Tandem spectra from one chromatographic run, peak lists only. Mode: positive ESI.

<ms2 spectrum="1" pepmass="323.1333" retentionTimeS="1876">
<mz_array>227.1735 235.9900 249.0523 267.0203 276.0679 277.0547 286.9294 304.1536 304.3493 305.1180 305.3538 309.1160</mz_array>
<intensity_array>20 45 147 52 143 251 327 348 210 999 72 144</intensity_array>
</ms2>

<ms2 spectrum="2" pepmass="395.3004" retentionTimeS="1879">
<mz_array>204.1170 238.0537 242.2420 251.9919 259.1800 267.1047 269.0519 282.2415 285.0974 293.1581 295.9904 321.1801 322.2223 323.2108 333.3044 334.2110 335.1140 336.3330 337.1090 349.1797 352.9898 353.2134 357.3036 358.2734 359.1616 362.2706 363.1018 364.3040 364.7736 377.0542 377.4254 378.2990 379.1156</mz_array>
<intensity_array>213 124 171 516 124 154 40 262 363 739 83 291 475 162 266 153 50 115 231 312 51 178 129 142 250 68 999 75 154 120 476 23 70</intensity_array>
</ms2>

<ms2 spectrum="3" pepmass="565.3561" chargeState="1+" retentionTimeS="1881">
<mz_array>337.2805 396.2740 397.3181 414.2764 415.2698 469.3368 470.3607 486.2817 487.3499 505.3326 528.3694 529.4219 546.3939 547.3816 547.5903</mz_array>
<intensity_array>41 49 27 22 21 999 61 32 271 31 96 138 311 423 23</intensity_array>
</ms2>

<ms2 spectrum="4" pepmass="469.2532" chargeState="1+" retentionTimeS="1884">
<mz_array>205.0412 209.0169 267.0269 281.1795 285.0175 286.0312 287.0182 288.1406 297.0546 299.0919 305.1002 319.1486 326.1169 408.2112 433.1384 437.2379 451.2104 452.2487</mz_array>
<intensity_array>21 22 67 22 999 100 256 30 34 43 37 21 23 38 22 24 142 57</intensity_array>
</ms2>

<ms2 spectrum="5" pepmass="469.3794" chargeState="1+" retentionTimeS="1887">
<mz_array>204.9976 266.9547 285.0027 285.9990 287.0324 298.9974 302.9320 305.0413 319.1040 338.2094 367.0710 394.2420 451.2217 452.1700</mz_array>
<intensity_array>37 53 999 107 174 20 26 81 22 22 27 20 133 35</intensity_array>
</ms2>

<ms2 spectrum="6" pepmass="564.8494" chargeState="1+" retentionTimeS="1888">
<mz_array>321.2546 337.2033 396.2814 397.2599 414.2868 415.2769 469.3498 486.3075 487.3301 528.3578 528.5342 529.3781 546.3794 547.3704</mz_array>
<intensity_array>22 62 173 82 116 47 695 80 174 289 47 110 999 349</intensity_array>
</ms2>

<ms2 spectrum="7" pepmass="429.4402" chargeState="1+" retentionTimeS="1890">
<mz_array>247.1277 263.0515 263.9537 278.0859 303.1171 337.1587 370.1795 375.4309 387.2064 388.2485</mz_array>
<intensity_array>34 999 37 54 57 40 25 45 290 51</intensity_array>
</ms2>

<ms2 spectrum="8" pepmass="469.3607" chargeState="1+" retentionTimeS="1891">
<mz_array>205.0246 240.9343 276.1183 285.0047 286.0134 287.0556 288.0581 290.1301 305.0738 396.7422 451.1747 452.2228</mz_array>
<intensity_array>47 28 26 999 123 272 27 21 101 22 91 21</intensity_array>
</ms2>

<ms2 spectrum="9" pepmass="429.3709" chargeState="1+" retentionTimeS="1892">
<mz_array>263.0279 263.9980 311.1435 331.1162 344.0858 345.0716 345.3116 369.0236 370.6528 387.2047 388.2674 391.2112 394.2734</mz_array>
<intensity_array>999 153 35 33 28 31 28 34 22 959 44 49 33</intensity_array>
</ms2>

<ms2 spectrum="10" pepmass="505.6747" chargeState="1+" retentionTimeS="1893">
<mz_array>207.0137 211.0697 215.1259 237.1006 262.9684 278.0859 281.0884 284.3358 295.3046 305.2417 309.2370 310.2320 319.2337 320.1855 335.1586 337.2272 355.2618 356.1844 361.1483 369.4099 402.3278 433.3015 437.3073 441.1486 443.1489 445.1531 451.3124 452.3287 469.3398 469.5153 470.3036 474.2133 487.2997 487.5522 488.2737 489.2879</mz_array>
<intensity_array>30 25 38 52 64 26 47 29 28 31 46 52 53 72 33 127 169 56 39 59 40 64 31 40 26 42 488 299 981 60 310 34 999 49 393 68</intensity_array>
</ms2>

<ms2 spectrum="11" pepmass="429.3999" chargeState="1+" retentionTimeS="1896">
<mz_array>249.0591 263.0134 346.1793 387.2180 388.2301 397.9608 411.2917</mz_array>
<intensity_array>48 146 25 999 110 22 34</intensity_array>
</ms2>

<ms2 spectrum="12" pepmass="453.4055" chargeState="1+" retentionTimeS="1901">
<mz_array>236.0945 240.2729 250.1481 253.2106 257.0540 257.3090 261.0233 271.1432 282.0568 283.1797 284.1485 294.0233 338.2107 339.3364 340.2110 341.1425 355.2463 361.3044 368.2327 371.0858 373.2103 383.1165 385.2727 386.1799 401.2707 407.1828 412.1483 417.2505 421.0549 425.1788 426.3043 430.1782 435.3103 436.2279 437.4298 451.8047</mz_array>
<intensity_array>176 399 392 296 208 309 282 279 175 380 513 553 214 431 355 140 240 133 779 281 241 329 149 297 203 388 218 494 127 129 139 147 907 999 357 233</intensity_array>
</ms2>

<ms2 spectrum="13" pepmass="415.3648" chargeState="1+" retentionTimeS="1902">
<mz_array>217.0891 217.9913 228.0222 234.9920 237.0229 247.0798 265.1447 277.0439 279.0833 283.1215 295.0864 296.1298 297.1473 298.1455 311.3670 321.1186 333.2617 337.2103 342.1171 344.2108 355.2744 356.8336 357.1837 359.1472 360.1168 365.1479 369.2416 373.2103 377.1639 378.0575 379.1823 380.1481 396.3566 397.1375 398.1188 407.1794</mz_array>
<intensity_array>113 106 71 245 176 483 67 175 919 234 999 198 293 41 276 70 38 158 137 195 728 40 150 80 106 51 128 47 259 188 462 226 142 943 255 85</intensity_array>
</ms2>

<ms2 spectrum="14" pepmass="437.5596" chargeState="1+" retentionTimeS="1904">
<mz_array>212.0233 233.0540 243.0999 258.8986 263.1159 277.0237 288.0851 300.2057 301.0547 303.0662 304.1501 305.0858 310.2735 323.3040 325.1187 327.0865 331.0944 333.2109 347.0905 350.2110 351.1333 354.1794 359.1468 367.0597 377.1418 378.0855 379.1163 405.1157 406.0903 407.2419 414.0220 419.1891 419.6784 420.1756 420.3823 421.2733</mz_array>
<intensity_array>64 40 77 31 30 70 35 44 35 999 107 113 66 25 31 52 33 49 66 64 167 62 26 63 72 45 31 21 70 90 21 66 24 251 56 94</intensity_array>
</ms2>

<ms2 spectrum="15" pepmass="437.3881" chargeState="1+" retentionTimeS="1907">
<mz_array>203.0858 215.0543 215.9916 225.1480 229.0547 233.1794 239.0276 242.9953 268.0221 269.0542 287.1142 298.1167 300.1483 301.0546 303.0720 303.2734 304.0986 305.0859 308.1797 309.0582 322.1168 326.2735 335.1486 355.3276 361.1797 363.0859 369.2105 373.0864 377.0045 384.2425 393.2115 399.1797 401.1667 405.0800 419.1431 428.7430</mz_array>
<intensity_array>28 80 82 46 38 29 149 42 27 42 30 38 28 61 999 57 100 80 71 31 57 52 49 80 99 65 35 56 43 31 27 53 139 72 224 41</intensity_array>
</ms2>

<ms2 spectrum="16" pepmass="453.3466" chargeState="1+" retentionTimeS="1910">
<mz_array>204.0033 226.1710 227.1792 232.0468 234.9769 239.0712 285.0615 302.0385 307.0445 316.0558 317.0688 317.9181 318.2582 334.9727 335.1825 338.0635 341.0234 355.2735 356.0641 367.1044 368.1166 373.0714 378.3318 383.1315 395.0858 407.1066 408.0717 410.3257 417.2083 421.0215 425.2300 435.2492 435.3658 435.8705 436.2250 444.7057</mz_array>
<intensity_array>89 78 84 101 408 73 182 180 143 115 310 89 129 213 139 82 165 589 129 171 252 78 89 717 170 182 173 115 324 123 160 999 208 145 403 112</intensity_array>
</ms2>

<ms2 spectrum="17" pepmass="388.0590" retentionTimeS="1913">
<mz_array>214.0854 215.1223 221.0224 223.1701 225.1169 231.2111 233.2107 249.0543 251.1172 256.1171 275.0310 275.2258 277.0545 287.1772 298.2727 299.1683 309.2004 327.1640 328.0968 333.2372 335.0543 337.3361 341.3893 343.1484 349.0859 351.2278 352.1198 352.3283 355.9647 357.1485 360.1128 364.0236 365.7421 369.2291 369.4335 370.2148</mz_array>
<intensity_array>104 97 62 140 84 105 81 94 107 137 147 135 183 69 65 207 235 80 155 99 143 58 152 126 181 409 152 53 165 71 420 139 367 999 85 495</intensity_array>
</ms2>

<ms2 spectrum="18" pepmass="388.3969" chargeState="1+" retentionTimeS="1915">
<mz_array>207.1786 212.1436 215.1122 226.1479 228.9915 230.0860 241.2303 275.1830 284.2110 300.1791 306.0859 314.0543 329.0234 346.1801 347.1487 353.2558 355.9601 360.1027 370.2212 371.2575 373.0856 381.1486</mz_array>
<intensity_array>124 30 343 107 109 69 260 611 149 67 194 146 576 144 313 505 109 446 999 238 182 433</intensity_array>
</ms2>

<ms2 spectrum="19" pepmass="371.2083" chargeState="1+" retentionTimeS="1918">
<mz_array>211.0547 217.0805 221.1170 237.0226 239.0542 252.9610 257.9296 268.2279 271.0488 275.1793 277.1258 279.1481 283.2133 287.0920 293.2523 295.0860 298.2947 309.3125 310.1612 313.2285 315.1158 317.2960 324.3556 325.3569 326.0314 326.3065 328.0925 329.2901 334.2086 335.2081 335.3644 340.0546 350.2731 352.0589 352.2841 353.2143</mz_array>
<intensity_array>62 33 51 38 95 49 42 50 152 66 91 120 168 122 125 39 67 54 72 97 513 48 58 999 56 139 73 94 42 571 89 43 38 35 41 979</intensity_array>
</ms2>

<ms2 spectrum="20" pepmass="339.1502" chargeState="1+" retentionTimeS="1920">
<mz_array>205.1172 208.0850 211.9290 219.1479 223.1170 225.0231 227.1441 227.9926 234.0545 235.0858 236.2104 237.9908 240.0231 242.1480 254.1839 255.1195 262.1172 265.1783 268.3045 278.0234 279.0516 292.1468 293.3041 295.9917 297.1483 303.2890 304.1473 312.3360 320.2041 321.2970 322.2723 333.2109</mz_array>
<intensity_array>171 25 59 55 50 77 999 42 93 87 100 30 161 36 82 307 136 32 136 87 32 27 56 67 45 369 42 114 46 991 44 40</intensity_array>
</ms2>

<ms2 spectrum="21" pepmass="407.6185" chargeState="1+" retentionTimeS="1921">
<mz_array>201.0305 215.0892 216.1723 217.1797 233.0267 233.2151 251.0553 259.0565 273.1257 278.2733 279.0539 284.0235 289.0254 291.1579 295.8978 297.1180 302.0858 303.2420 305.1791 305.7731 309.0697 316.0542 320.9982 329.0544 333.0868 333.3690 349.2939 350.1171 365.0545 371.2328 371.9937 375.0868 375.1962 380.1172 389.2362 390.2107</mz_array>
<intensity_array>148 998 570 140 999 351 300 280 120 190 174 210 198 508 150 237 121 130 169 245 195 147 318 312 129 227 471 235 212 116 279 553 143 221 145 181</intensity_array>
</ms2>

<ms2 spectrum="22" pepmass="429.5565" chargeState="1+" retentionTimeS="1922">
<mz_array>311.2852 387.2182 387.4455 388.2253 411.1491</mz_array>
<intensity_array>143 999 23 128 32</intensity_array>
</ms2>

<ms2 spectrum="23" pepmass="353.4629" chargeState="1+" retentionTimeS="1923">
<mz_array>209.1168 215.2417 243.1165 253.1487 259.0856 279.1171 287.0545 291.2730 293.1110 294.1389 295.2100 301.2109 305.0861 309.1169 311.0638 335.2019</mz_array>
<intensity_array>37 45 25 54 43 36 47 37 999 146 21 25 24 24 103 276</intensity_array>
</ms2>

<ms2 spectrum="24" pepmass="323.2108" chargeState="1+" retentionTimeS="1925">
<mz_array>207.0850 235.1848 238.9919 261.1483 263.1483 291.0858 296.2107 304.1421 319.7460</mz_array>
<intensity_array>255 922 538 999 547 520 610 257 92</intensity_array>
</ms2>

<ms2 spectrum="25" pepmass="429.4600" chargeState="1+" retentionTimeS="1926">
<mz_array>311.2838 387.2147 388.2315 411.3151 412.1837</mz_array>
<intensity_array>668 999 141 44 22</intensity_array>
</ms2>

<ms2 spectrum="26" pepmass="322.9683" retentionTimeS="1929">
<mz_array>271.9608 294.0548 300.1180 304.0699 304.9883 321.2735</mz_array>
<intensity_array>359 430 331 642 999 309</intensity_array>
</ms2>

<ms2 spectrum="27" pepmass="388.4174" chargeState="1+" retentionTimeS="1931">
<mz_array>207.0852 229.1140 255.1792 259.1824 270.9926 275.1357 303.0544 303.3093 304.0301 304.2225 308.2075 310.2421 328.1172 329.2650 338.1484 342.2110 351.3044 352.3041 353.2428 361.3021 369.2422 370.2764 371.1428 380.8370</mz_array>
<intensity_array>114 50 164 337 162 843 999 126 192 153 58 98 351 123 30 182 312 139 221 49 125 380 203 157</intensity_array>
</ms2>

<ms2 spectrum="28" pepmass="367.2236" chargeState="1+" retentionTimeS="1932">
<mz_array>217.1169 229.8667 231.0791 234.0248 242.1766 243.0228 245.2394 250.0546 261.9895 266.0848 268.3331 278.2107 279.0409 279.2017 281.1033 284.1803 289.0237 303.1784 306.0284 311.0860 312.0668 320.1480 322.2759 323.0684 323.2545 324.2730 328.1789 330.1548 331.1454 334.0826 335.1480 338.3068 339.0834 348.2348 349.1529 365.2415</mz_array>
<intensity_array>100 84 36 290 74 160 49 190 28 52 50 55 129 38 206 133 46 148 23 165 394 194 245 165 95 180 117 282 61 40 129 176 49 999 456 54</intensity_array>
</ms2>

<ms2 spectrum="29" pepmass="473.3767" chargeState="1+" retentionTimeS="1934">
<mz_array>316.9921 412.7155 413.2259 414.2301 421.7419 437.3396 438.3968 455.3205 455.7459</mz_array>
<intensity_array>21 23 999 302 22 383 24 107 23</intensity_array>
</ms2>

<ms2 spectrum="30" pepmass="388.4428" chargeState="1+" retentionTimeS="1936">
<mz_array>222.9918 225.0534 237.1484 239.9921 243.0860 251.0853 271.7402 273.2411 275.2491 277.8097 285.9919 287.1481 289.0547 294.9579 303.2261 320.2419 328.3357 329.1164 331.0544 337.1141 343.1136 344.9601 351.1169 352.1478 356.2112 370.2098 370.4174 371.2000 380.4510</mz_array>
<intensity_array>58 83 256 47 58 144 39 69 298 47 305 236 76 52 229 73 97 99 196 36 36 65 110 57 250 694 193 999 80</intensity_array>
</ms2>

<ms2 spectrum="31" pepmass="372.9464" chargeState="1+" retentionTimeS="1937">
<mz_array>209.0396 228.9961 245.0783 259.1170 268.3359 283.2258 284.3357 290.1490 309.3048 316.0753 317.1482 319.1974 326.1483 330.1846 337.2086 337.3539 340.1796 354.1001 354.2896 355.2019 355.3544 370.2109</mz_array>
<intensity_array>58 75 34 41 39 125 53 30 48 72 41 81 24 63 153 35 41 82 54 999 87 34</intensity_array>
</ms2>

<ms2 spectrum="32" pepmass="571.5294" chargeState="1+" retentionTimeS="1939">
<mz_array>221.0653 237.0763 273.0921 299.2049 315.1350 331.2050 340.1960 341.2620 342.2787 347.2360 355.2307 440.3235 441.3135 454.3173 455.3322 468.3799 469.3367 480.3561 485.2108 497.4082 498.3051 512.2005 513.2395 525.3505 526.3466 535.2688 539.3784 540.3608 541.3979 552.4102 553.2332 553.4369 556.4005</mz_array>
<intensity_array>149 68 22 24 21 28 39 147 71 31 30 752 192 999 218 136 65 21 37 27 22 22 24 108 28 30 183 73 142 29 72 22 29</intensity_array>
</ms2>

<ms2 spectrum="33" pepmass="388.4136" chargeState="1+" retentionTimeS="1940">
<mz_array>217.0546 228.0232 231.9293 236.9298 244.3043 272.1481 273.1169 275.1791 285.3047 289.1171 307.1796 312.1797 313.2731 313.8977 316.3040 323.3973 324.0844 340.1486 344.1652 351.0348 352.2325 352.9925 356.3042 370.2040 370.3543 371.2318 379.2424 385.2417</mz_array>
<intensity_array>41 43 61 66 48 98 122 120 29 79 47 33 48 59 37 24 21 54 54 70 30 114 65 126 34 999 79 30</intensity_array>
</ms2>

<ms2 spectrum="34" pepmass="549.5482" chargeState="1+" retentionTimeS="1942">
<mz_array>471.3958 513.4094 513.5803 514.4415 531.4320 532.4079 532.5273</mz_array>
<intensity_array>36 999 95 358 694 165 21</intensity_array>
</ms2>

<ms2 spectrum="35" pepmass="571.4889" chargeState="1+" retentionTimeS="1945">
<mz_array>221.0934 221.2386 224.0443 237.1004 249.2440 256.2575 265.0888 273.0395 286.1653 331.2607 340.2465 341.2281 341.3912 342.1475 355.2603 401.3094 425.9930 440.3317 441.2992 454.3370 455.3604 468.2928 469.3458 497.3794 513.2188 514.3422 523.3315 525.3285 526.2916 539.3577 540.3929 541.3234 542.3522 553.3705 554.3392 556.3802</mz_array>
<intensity_array>205 23 31 70 55 29 26 25 38 32 38 249 40 30 31 29 25 904 208 999 278 155 41 86 38 46 26 111 83 179 47 185 53 48 31 53</intensity_array>
</ms2>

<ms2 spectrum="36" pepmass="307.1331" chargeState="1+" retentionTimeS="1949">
<mz_array>219.9606 235.0535 245.9605 249.1776 271.1885 279.1482 280.1184 288.0859 289.3055 291.1154 292.0104 292.9605 293.8986 297.2109</mz_array>
<intensity_array>373 434 420 684 999 394 353 781 917 137 33 264 857 806</intensity_array>
</ms2>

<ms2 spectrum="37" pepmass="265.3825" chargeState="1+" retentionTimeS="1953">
<mz_array>208.9601 232.9288 237.0301 237.9687 246.3047</mz_array>
<intensity_array>50 21 999 107 103</intensity_array>
</ms2>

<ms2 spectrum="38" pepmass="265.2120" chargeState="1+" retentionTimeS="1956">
<mz_array>207.9915 209.0861 235.8986 237.0176 237.1626</mz_array>
<intensity_array>63 76 47 999 131</intensity_array>
</ms2>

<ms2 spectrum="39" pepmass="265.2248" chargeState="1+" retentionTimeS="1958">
<mz_array>207.9442 208.9909 236.0714 237.0619 238.0521 247.1165</mz_array>
<intensity_array>98 49 207 999 44 110</intensity_array>
</ms2>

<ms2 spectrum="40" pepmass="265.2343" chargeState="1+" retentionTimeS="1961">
<mz_array>233.0076 237.0224 238.0508</mz_array>
<intensity_array>733 999 62</intensity_array>
</ms2>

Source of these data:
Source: Salinispora
Acquired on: amaZon X
Preparation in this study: Crude extracts of Salinispora cultures analysed by LC-MS/MS in positive mode on an amaZon X ion-trap instrument.
Method: positive mode, amaZon X ion trap
Material: crude extract of culture
Title: Salinispora species from Brazil
